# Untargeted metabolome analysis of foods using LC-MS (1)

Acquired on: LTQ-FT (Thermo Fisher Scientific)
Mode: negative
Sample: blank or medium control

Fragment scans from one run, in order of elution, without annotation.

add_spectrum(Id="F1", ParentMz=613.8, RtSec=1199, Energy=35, mz_array=[483.5, 567.9, 569.5, 587.0, 595.1, 596.5, 604.5], intensity_array=[26, 68, 19, 9, 100, 20, 22])

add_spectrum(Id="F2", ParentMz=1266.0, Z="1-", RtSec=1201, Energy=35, mz_array=[831.5, 1005.7, 1106.1], intensity_array=[8, 16, 100])

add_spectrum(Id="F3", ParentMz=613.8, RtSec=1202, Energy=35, mz_array=[538.0, 555.1, 557.0, 567.8, 570.1, 584.1, 586.9, 591.3, 595.8, 596.5], intensity_array=[12, 13, 72, 51, 13, 28, 16, 100, 86, 41])

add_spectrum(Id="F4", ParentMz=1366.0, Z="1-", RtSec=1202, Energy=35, mz_array=[1036.2], intensity_array=[100])

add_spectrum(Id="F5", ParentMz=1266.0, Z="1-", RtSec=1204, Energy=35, mz_array=[670.2, 906.3, 1006.0, 1106.0], intensity_array=[12, 2, 20, 100])

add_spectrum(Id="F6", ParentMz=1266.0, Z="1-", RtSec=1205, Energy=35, mz_array=[645.2, 1006.5, 1106.0], intensity_array=[4, 14, 100])

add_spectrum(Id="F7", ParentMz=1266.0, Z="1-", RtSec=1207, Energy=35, mz_array=[1054.1, 1105.9], intensity_array=[9, 100])

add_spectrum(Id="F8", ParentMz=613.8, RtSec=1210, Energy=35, mz_array=[573.3, 590.5], intensity_array=[100, 89])

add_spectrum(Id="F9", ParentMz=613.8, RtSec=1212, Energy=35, mz_array=[479.6, 539.6, 561.7, 567.9, 592.7, 594.9, 596.0], intensity_array=[14, 99, 26, 43, 100, 18, 43])

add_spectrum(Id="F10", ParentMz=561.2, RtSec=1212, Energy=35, mz_array=[416.1, 469.3, 471.1, 505.5, 506.7, 515.8, 518.2, 530.9, 542.2, 543.5], intensity_array=[14, 10, 9, 19, 22, 65, 15, 100, 24, 7])

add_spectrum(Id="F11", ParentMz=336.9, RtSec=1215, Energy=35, mz_array=[102.9, 146.9, 190.9, 248.8, 263.0, 291.0, 293.0, 307.1, 319.0, 327.2], intensity_array=[2, 16, 96, 7, 14, 30, 100, 9, 7, 6])

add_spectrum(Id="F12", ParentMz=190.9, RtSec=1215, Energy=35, mz_array=[146.8], intensity_array=[100])

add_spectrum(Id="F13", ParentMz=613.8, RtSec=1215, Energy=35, mz_array=[537.8, 540.9, 545.8, 567.9, 575.4, 583.9, 590.2, 591.5, 596.1, 600.9], intensity_array=[22, 27, 17, 95, 49, 27, 56, 100, 68, 29])

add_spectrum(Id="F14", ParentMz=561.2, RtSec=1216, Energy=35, mz_array=[415.0, 486.9, 501.8, 514.9, 516.1, 517.5, 518.1, 522.7, 551.9, 554.8], intensity_array=[28, 21, 23, 40, 52, 87, 43, 22, 22, 100])

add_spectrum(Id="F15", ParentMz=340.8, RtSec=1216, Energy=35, mz_array=[239.5, 245.0, 294.8, 296.9, 299.0, 313.1, 314.5, 322.9, 332.0, 340.8], intensity_array=[8, 7, 92, 100, 12, 6, 12, 53, 25, 9])

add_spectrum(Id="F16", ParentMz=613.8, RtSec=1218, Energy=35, mz_array=[533.8, 549.9, 567.8, 581.8, 588.8, 591.0, 595.9, 604.7], intensity_array=[23, 100, 68, 52, 21, 96, 72, 27])

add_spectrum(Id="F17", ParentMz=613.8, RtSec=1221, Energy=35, mz_array=[466.5, 529.2, 537.8, 568.8, 569.4, 570.6, 590.8, 595.8, 596.5, 614.0], intensity_array=[17, 23, 18, 24, 41, 26, 100, 21, 20, 35])

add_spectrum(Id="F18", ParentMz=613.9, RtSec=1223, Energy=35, mz_array=[563.0, 567.9, 571.0, 590.5, 595.9, 596.8, 607.3], intensity_array=[17, 18, 12, 100, 23, 32, 23])

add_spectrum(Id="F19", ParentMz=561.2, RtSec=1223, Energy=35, mz_array=[277.1, 300.7, 487.0, 488.0, 491.7, 514.8, 518.1, 546.1, 551.8, 552.8], intensity_array=[14, 14, 100, 19, 44, 75, 26, 31, 24, 52])

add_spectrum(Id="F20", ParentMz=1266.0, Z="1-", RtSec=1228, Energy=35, mz_array=[1005.9, 1105.9, 1197.4], intensity_array=[10, 100, 11])

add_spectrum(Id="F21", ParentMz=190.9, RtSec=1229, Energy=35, mz_array=[102.9, 146.8, 173.0], intensity_array=[2, 100, 3])

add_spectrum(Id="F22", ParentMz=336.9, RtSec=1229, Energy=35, mz_array=[153.1, 191.0, 273.2, 289.3, 291.1, 293.0, 308.9, 319.1], intensity_array=[5, 16, 5, 3, 3, 100, 4, 5])

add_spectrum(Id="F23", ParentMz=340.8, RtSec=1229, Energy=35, mz_array=[248.9, 269.2, 273.1, 294.9, 296.8, 305.9, 312.7, 321.1, 322.9, 332.0], intensity_array=[12, 8, 21, 64, 100, 14, 34, 8, 32, 9])

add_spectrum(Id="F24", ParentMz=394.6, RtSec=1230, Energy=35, mz_array=[255.3, 327.1, 333.2, 339.1, 348.9, 358.7, 371.9, 375.9, 377.1, 385.9], intensity_array=[22, 37, 24, 40, 100, 25, 30, 31, 68, 11])

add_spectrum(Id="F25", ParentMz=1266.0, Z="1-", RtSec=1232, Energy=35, mz_array=[1055.9, 1105.9, 1212.7], intensity_array=[5, 100, 5])

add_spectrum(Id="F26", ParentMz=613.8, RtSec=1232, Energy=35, mz_array=[523.1, 569.2, 569.8, 578.3, 584.9, 590.5, 591.4, 596.5, 604.4, 605.2], intensity_array=[21, 100, 23, 14, 24, 64, 49, 99, 24, 61])

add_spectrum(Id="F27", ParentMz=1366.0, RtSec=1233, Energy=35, mz_array=[760.2, 1206.1, 1346.2], intensity_array=[25, 100, 16])

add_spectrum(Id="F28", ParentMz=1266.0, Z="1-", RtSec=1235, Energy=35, mz_array=[1005.8, 1105.9], intensity_array=[28, 100])

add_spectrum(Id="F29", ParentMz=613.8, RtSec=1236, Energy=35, mz_array=[523.9, 524.7, 539.6, 540.3, 569.5, 605.7], intensity_array=[61, 15, 25, 17, 100, 56])

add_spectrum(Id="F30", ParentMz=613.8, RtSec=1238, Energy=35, mz_array=[471.3, 524.0, 525.2, 525.9, 554.8, 568.0, 591.0, 600.1, 604.8, 606.8], intensity_array=[52, 40, 49, 100, 60, 25, 65, 85, 30, 51])

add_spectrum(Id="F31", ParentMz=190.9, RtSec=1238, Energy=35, mz_array=[146.8, 173.0], intensity_array=[100, 2])

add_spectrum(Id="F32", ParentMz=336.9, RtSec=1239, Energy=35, mz_array=[146.9, 190.9, 231.8, 246.8, 262.9, 281.0, 291.2, 292.9, 318.7], intensity_array=[3, 32, 3, 3, 8, 5, 7, 100, 9])

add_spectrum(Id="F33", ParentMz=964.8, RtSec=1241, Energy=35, mz_array=[900.6, 942.1, 946.5], intensity_array=[13, 8, 100])

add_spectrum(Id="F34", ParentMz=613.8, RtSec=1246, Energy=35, mz_array=[357.6, 567.9, 591.7, 594.3, 596.0, 596.7, 604.9, 607.7], intensity_array=[5, 73, 100, 26, 56, 12, 52, 18])

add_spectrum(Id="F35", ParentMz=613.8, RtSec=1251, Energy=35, mz_array=[508.9, 525.7, 528.4, 547.1, 555.6, 567.9, 569.2, 579.3, 591.0, 606.0], intensity_array=[21, 10, 18, 14, 9, 28, 20, 15, 100, 14])

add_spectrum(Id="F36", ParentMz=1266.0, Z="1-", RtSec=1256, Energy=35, mz_array=[906.3, 977.5, 1005.8, 1006.5, 1017.8, 1105.9], intensity_array=[7, 3, 15, 8, 5, 100])

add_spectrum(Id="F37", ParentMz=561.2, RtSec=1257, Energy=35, mz_array=[486.6, 499.8, 514.8, 517.8, 524.2, 528.8, 532.8, 537.8, 542.9, 543.8], intensity_array=[95, 49, 95, 21, 42, 100, 100, 77, 60, 25])

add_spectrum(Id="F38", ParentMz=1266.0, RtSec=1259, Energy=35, mz_array=[1005.9, 1106.1], intensity_array=[21, 100])

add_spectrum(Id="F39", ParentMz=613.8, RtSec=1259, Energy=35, mz_array=[503.7, 526.8, 568.0, 569.5, 570.2, 595.7, 604.9], intensity_array=[17, 33, 29, 27, 14, 100, 99])

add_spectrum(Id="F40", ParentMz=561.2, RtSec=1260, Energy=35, mz_array=[474.0, 499.8, 505.6, 511.7, 514.9, 524.4, 538.8, 542.8, 543.9, 545.0], intensity_array=[40, 14, 20, 72, 71, 60, 17, 100, 17, 24])

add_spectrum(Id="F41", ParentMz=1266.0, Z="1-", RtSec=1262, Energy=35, mz_array=[794.1, 1105.9], intensity_array=[3, 100])

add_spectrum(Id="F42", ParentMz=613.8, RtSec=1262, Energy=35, mz_array=[468.5, 513.4, 567.8, 572.6, 590.8, 604.8, 605.7, 606.4], intensity_array=[38, 21, 84, 88, 100, 63, 15, 26])

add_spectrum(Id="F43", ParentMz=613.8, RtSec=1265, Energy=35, mz_array=[469.5, 525.8, 541.5, 567.7, 581.5, 586.3, 592.5, 595.6, 605.2, 613.6], intensity_array=[22, 42, 8, 100, 62, 20, 42, 59, 69, 19])

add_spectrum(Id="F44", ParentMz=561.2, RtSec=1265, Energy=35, mz_array=[472.2, 473.1, 473.9, 487.8, 504.6, 514.8, 515.8, 516.9, 542.7, 560.9], intensity_array=[33, 28, 65, 27, 32, 51, 31, 23, 100, 61])

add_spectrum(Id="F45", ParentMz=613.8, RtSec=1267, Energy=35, mz_array=[467.9, 524.4, 525.4, 541.9, 544.1, 567.8, 583.6, 596.0, 604.0], intensity_array=[39, 24, 31, 33, 22, 100, 20, 12, 16])

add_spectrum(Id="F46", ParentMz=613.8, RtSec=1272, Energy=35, mz_array=[497.5, 499.6, 567.7, 568.6, 569.9, 571.7, 582.6, 590.6, 605.5], intensity_array=[24, 28, 30, 19, 43, 13, 56, 100, 45])

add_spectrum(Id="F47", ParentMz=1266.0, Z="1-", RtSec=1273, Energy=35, mz_array=[340.3, 906.1, 1106.0, 1106.9, 1114.3, 1248.1], intensity_array=[15, 13, 100, 14, 17, 28])

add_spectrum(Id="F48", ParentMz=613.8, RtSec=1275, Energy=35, mz_array=[423.8, 493.9, 522.1, 552.5, 591.4, 595.0, 598.6, 604.2, 605.1, 613.6], intensity_array=[21, 15, 33, 19, 51, 21, 100, 87, 37, 29])

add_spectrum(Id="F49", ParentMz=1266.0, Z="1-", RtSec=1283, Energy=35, mz_array=[1006.4, 1105.9, 1216.3, 1245.6], intensity_array=[13, 100, 4, 3])

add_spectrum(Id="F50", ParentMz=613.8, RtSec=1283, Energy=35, mz_array=[521.9, 567.6, 570.6, 585.3, 590.2, 591.3, 595.5, 604.4], intensity_array=[12, 33, 30, 47, 30, 92, 85, 100])

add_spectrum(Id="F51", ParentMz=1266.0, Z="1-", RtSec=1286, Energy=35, mz_array=[1006.1, 1106.1, 1147.2, 1197.3], intensity_array=[7, 100, 4, 13])

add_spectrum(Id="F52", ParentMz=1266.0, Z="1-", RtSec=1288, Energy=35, mz_array=[1006.1, 1106.0], intensity_array=[5, 100])

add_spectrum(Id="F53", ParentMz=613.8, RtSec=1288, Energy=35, mz_array=[538.8, 539.6, 545.1, 550.9, 552.1, 553.6, 567.1, 583.9, 590.7, 604.3], intensity_array=[36, 14, 19, 13, 20, 12, 14, 25, 100, 27])

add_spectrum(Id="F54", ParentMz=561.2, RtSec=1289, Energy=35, mz_array=[471.0, 486.7, 487.8, 493.1, 515.1, 515.8, 516.7, 523.1, 542.9, 544.2], intensity_array=[36, 50, 23, 8, 100, 47, 16, 50, 49, 13])

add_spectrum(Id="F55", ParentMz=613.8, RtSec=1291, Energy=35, mz_array=[348.1, 524.0, 541.8, 554.9, 569.5, 594.8, 595.9, 600.2, 604.3, 613.7], intensity_array=[12, 70, 19, 44, 59, 67, 15, 10, 100, 24])

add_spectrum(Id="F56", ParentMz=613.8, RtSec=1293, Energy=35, mz_array=[451.9, 543.7, 567.7, 570.4, 591.0, 592.5, 594.8, 605.2, 606.4, 613.8], intensity_array=[26, 21, 100, 27, 58, 41, 21, 65, 33, 25])

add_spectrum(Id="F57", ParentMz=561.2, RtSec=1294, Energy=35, mz_array=[471.8, 472.6, 486.6, 497.5, 508.6, 515.8, 533.4, 542.8, 543.7, 553.2], intensity_array=[100, 23, 36, 71, 42, 63, 28, 40, 18, 52])

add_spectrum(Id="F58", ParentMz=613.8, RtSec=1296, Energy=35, mz_array=[523.5, 526.2, 538.6, 590.1, 591.1, 595.2, 596.4, 598.6, 604.4, 605.6], intensity_array=[21, 16, 11, 30, 55, 28, 100, 33, 76, 65])

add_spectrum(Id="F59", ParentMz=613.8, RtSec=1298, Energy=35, mz_array=[352.1, 362.4, 531.4, 566.3, 567.4, 570.7, 595.4, 596.1, 604.5, 605.8], intensity_array=[22, 10, 25, 19, 48, 16, 21, 17, 100, 49])

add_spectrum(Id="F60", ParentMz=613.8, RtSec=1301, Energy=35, mz_array=[521.4, 567.5, 570.1, 582.6, 587.0, 590.7, 613.8], intensity_array=[10, 22, 67, 55, 25, 100, 18])
